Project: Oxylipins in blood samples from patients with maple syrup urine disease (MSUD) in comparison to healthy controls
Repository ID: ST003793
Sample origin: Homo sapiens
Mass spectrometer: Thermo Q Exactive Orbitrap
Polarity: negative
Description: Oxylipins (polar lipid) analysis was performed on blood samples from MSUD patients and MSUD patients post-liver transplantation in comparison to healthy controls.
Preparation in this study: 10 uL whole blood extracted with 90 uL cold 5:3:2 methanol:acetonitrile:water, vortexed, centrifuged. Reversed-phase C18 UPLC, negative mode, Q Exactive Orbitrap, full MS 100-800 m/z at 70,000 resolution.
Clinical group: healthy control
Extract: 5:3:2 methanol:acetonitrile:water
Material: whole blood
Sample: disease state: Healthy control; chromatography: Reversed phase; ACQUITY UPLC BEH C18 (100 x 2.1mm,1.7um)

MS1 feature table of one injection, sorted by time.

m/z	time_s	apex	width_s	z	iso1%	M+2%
190.061	102	1.1e5	24	-	-	-
218.104	102	1.1e5	32	-	-	-
206.082	102	1.0e5	9	-	-	-
165.836	102	9.0e4	23	-	-	-
518.218	103	6.4e5	9	1	26	-
570.261	103	1.7e5	4	-	-	-
480.797	103	1.2e5	42	-	-	-
226.966	103	9.1e4	41	-	-	-
149.936	104	3.5e5	144	-	-	-
197.093	104	3.4e5	60	-	-	-
159.102	104	3.0e5	8	-	-	-
146.922	104	2.8e5	62	-	-	-
193.072	104	1.8e5	25	-	-	-
163.839	104	8.9e4	22	-	-	-
237.099	104	1.9e5	27	-	-	-
195.077	104	1.8e5	60	-	-	-
626.888	104	1.5e5	50	-	-	-
208.072	104	1.1e5	19	-	-	-
104.042	105	9.2e4	7	-	-	-
207.069	105	2.8e5	7	-	-	-
130.982	106	2.4e5	163	-	-	-
196.885	106	1.7e5	66	-	-	-
191.057	106	1.5e5	22	-	-	-
251.115	106	1.3e5	28	-	-	-
245.104	106	1.3e5	32	-	-	-
119.060	106	1.2e5	35	-	-	-
191.082	106	9.6e4	35	-	-	-
149.054	106	9.2e4	15	-	-	-
232.120	106	1.2e5	28	-	-	-
263.115	106	1.1e5	24	-	-	-
228.089	106	9.5e4	20	-	-	-
193.926	106	2.7e5	144	-	-	-
459.164	107	1.9e5	9	-	-	-
244.120	107	1.0e5	29	-	-	-
166.098	107	5.8e5	61	-	-	-
107.043	107	4.6e5	29	-	-	-
217.109	107	4.2e5	31	-	-	-
182.093	107	3.8e5	61	-	-	-
205.109	107	3.5e5	35	-	-	-
177.077	107	3.5e5	26	-	-	-
187.062	107	2.1e5	22	-	-	-
105.044	107	2.1e5	60	-	-	-
181.072	107	1.1e5	18	-	-	-
131.060	107	1.0e5	34	-	-	-
117.044	107	9.9e4	27	-	-	-
107.037	107	9.7e4	22	-	-	-
168.040	107	9.1e4	22	-	-	-
107.035	107	7.0e5	28	-	-	-
145.051	107	6.4e5	26	-	-	-
175.062	107	4.1e5	26	-	-	-
191.093	107	3.3e5	34	-	-	-
198.088	107	3.2e5	60	-	-	-
189.077	107	3.2e5	28	-	-	-
149.046	107	3.0e5	28	-	-	-
236.104	107	3.0e5	60	-	-	-
157.051	107	3.0e5	28	-	-	-
134.071	107	2.0e5	27	-	-	-
235.120	107	1.8e5	32	-	-	-
207.088	107	1.7e5	29	-	-	-
202.073	107	1.5e5	24	-	-	-
137.046	107	1.5e5	25	-	-	-
179.093	107	1.4e5	33	-	-	-
196.072	107	1.4e5	28	-	-	-
216.089	107	1.4e5	22	-	-	-
172.062	107	1.4e5	24	-	-	-
190.073	107	1.3e5	26	-	-	-
173.046	107	1.3e5	24	-	-	-
182.056	107	1.2e5	25	-	-	-
246.075	107	1.1e5	7	-	-	-
204.088	107	1.1e5	28	-	-	-
176.046	107	1.1e5	24	-	-	-
162.078	107	1.0e5	26	-	-	-
142.040	107	9.9e4	17	-	-	-
198.078	107	9.7e4	27	-	-	-
156.056	107	9.5e4	21	-	-	-
155.892	107	9.0e4	26	-	-	-
458.161	108	7.8e5	11	-	-	-
161.082	108	1.4e5	31	-	-	-
181.053	108	3.6e5	4	-	-	-
324.122	108	1.5e5	3	-	-	-
133.051	109	3.3e5	29	-	-	-
506.218	109	3.1e5	5	1	31	-
160.935	109	2.5e5	50	-	-	-
192.928	109	2.2e5	54	-	-	-
165.055	109	3.7e5	9	-	-	-
144.922	109	8.9e4	43	-	-	-
376.155	109	1.7e5	3	-	-	-
160.975	109	1.4e5	72	-	-	-
236.093	110	3.1e5	6	-	-	-
420.181	110	2.3e5	3	-	-	-
486.192	110	1.5e5	4	-	-	-
148.918	110	1.1e5	145	-	-	-
505.207	110	9.6e4	2	-	-	-
210.077	110	6.2e5	5	-	-	-
464.208	110	2.6e5	2	-	-	-
305.154	110	1.7e5	3	-	-	-
317.115	111	5.0e5	3	1	20	-
186.078	111	1.9e5	23	-	-	-
446.160	111	9.7e4	10	-	-	-
273.125	111	9.6e4	3	-	-	-
375.120	111	4.8e5	4	1	19	-
255.088	111	5.0e5	4	-	-	-
550.244	112	1.9e5	4	-	-	-
397.246	112	1.0e5	1	-	-	-
552.201	112	9.0e4	3	-	-	-
168.988	112	3.1e5	4	-	-	-
552.246	112	1.8e5	2	-	-	-
212.979	112	1.6e5	4	-	-	-
452.170	112	1.0e5	2	-	-	-
227.092	113	2.1e5	7	-	-	-
387.121	113	1.8e5	5	-	-	-
442.166	113	1.4e5	4	-	-	-
526.186	113	9.8e4	9	-	-	-
408.143	113	9.5e4	1	-	-	-
183.102	113	2.7e5	7	-	-	-
489.681	113	9.0e4	5	-	-	-
490.187	113	5.6e5	4	1	24	-
219.124	113	2.8e5	5	-	-	-
377.136	113	2.8e5	3	-	-	-
497.177	113	8.9e4	5	-	-	-
544.198	114	4.5e5	3	1	29	-
139.075	114	1.2e5	4	-	-	-
706.288	114	9.0e4	9	-	-	-
478.187	114	4.6e5	9	1	27	-
469.208	114	1.4e5	23	-	-	-
556.246	114	1.1e5	1	-	-	-
385.170	114	2.9e5	4	-	-	-
489.179	114	2.0e5	7	-	-	-
472.176	114	1.3e5	7	-	-	-
201.113	115	6.4e5	4	-	-	-
712.277	115	1.8e5	23	-	-	-
564.224	115	1.4e5	14	-	-	-
482.158	115	1.3e5	6	-	-	-
116.070	115	7.9e5	16	-	-	-
185.081	115	3.1e5	8	-	-	-
177.033	115	3.0e5	2	-	-	-
532.197	115	2.7e5	17	-	-	-
443.078	115	2.6e5	3	-	-	-
488.171	115	2.5e5	5	-	-	-
207.051	115	1.9e5	54	-	-	-
197.081	115	1.9e5	5	-	-	-
112.050	115	1.8e5	96	-	-	-
417.084	115	1.6e5	3	-	-	-
367.111	115	1.5e5	2	-	-	-
498.154	115	1.4e5	5	-	-	-
200.129	115	1.1e5	2	-	-	-
275.151	115	9.6e4	7	-	-	-
719.258	115	5.2e5	2	1	38	-
315.136	115	4.0e5	3	1	21	-
457.091	115	3.8e5	3	1	24	-
278.107	115	3.1e5	13	-	-	-
459.051	115	2.7e5	3	-	-	-
714.293	115	2.4e5	13	-	-	-
427.100	115	1.5e5	3	-	-	-
397.081	115	1.4e5	2	-	-	-
461.050	115	1.4e5	3	-	-	-
462.048	115	1.3e5	2	-	-	-
625.085	115	1.2e5	2	-	-	-
449.095	115	9.9e4	2	-	-	-
181.053	116	4.0e5	3	-	-	-
261.135	116	3.8e5	3	-	-	-
118.926	116	2.6e5	130	-	-	-
588.224	116	1.6e5	28	-	-	-
550.208	116	1.4e5	11	-	-	-
177.066	116	1.4e5	27	-	-	-
558.213	116	1.1e5	6	-	-	-
479.073	116	1.1e5	2	-	-	-
704.128	116	1.1e5	2	-	-	-
345.110	116	1.1e5	4	-	-	-
454.166	116	1.0e5	2	-	-	-
389.136	116	2.1e5	3	-	-	-
239.092	116	1.5e5	7	-	-	-
532.163	116	1.4e5	5	-	-	-
131.035	116	1.2e5	3	-	-	-
253.108	116	1.2e5	7	-	-	-
164.071	117	2.0e5	21	-	-	-
696.772	117	1.3e5	3	2	95	-
167.070	117	1.2e5	5	-	-	-
561.224	117	1.2e5	3	-	-	-
262.047	117	1.1e5	1	-	-	-
260.050	117	3.2e5	2	-	-	-
332.049	117	2.7e5	2	-	-	-
316.071	117	1.5e5	2	-	-	-
314.105	117	1.1e5	2	-	-	-
382.164	117	9.2e4	2	-	-	-
157.086	117	8.4e5	7	1	10	-
504.203	117	7.8e5	7	1	22	-
490.223	117	6.2e5	3	1	22	-
534.213	117	5.7e5	11	1	27	-
114.933	117	4.1e5	121	-	-	-
225.113	117	3.4e5	5	-	-	-
648.199	117	1.9e5	5	-	-	-
485.167	117	1.6e5	4	-	-	-
322.041	117	1.1e5	1	-	-	-
512.206	117	9.2e4	4	-	-	-
210.077	118	4.9e5	4	-	-	-
231.124	118	3.1e5	4	-	-	-
441.309	118	1.3e5	1	-	-	-
281.107	118	8.9e4	9	-	-	-
484.232	118	1.6e5	2	-	-	-
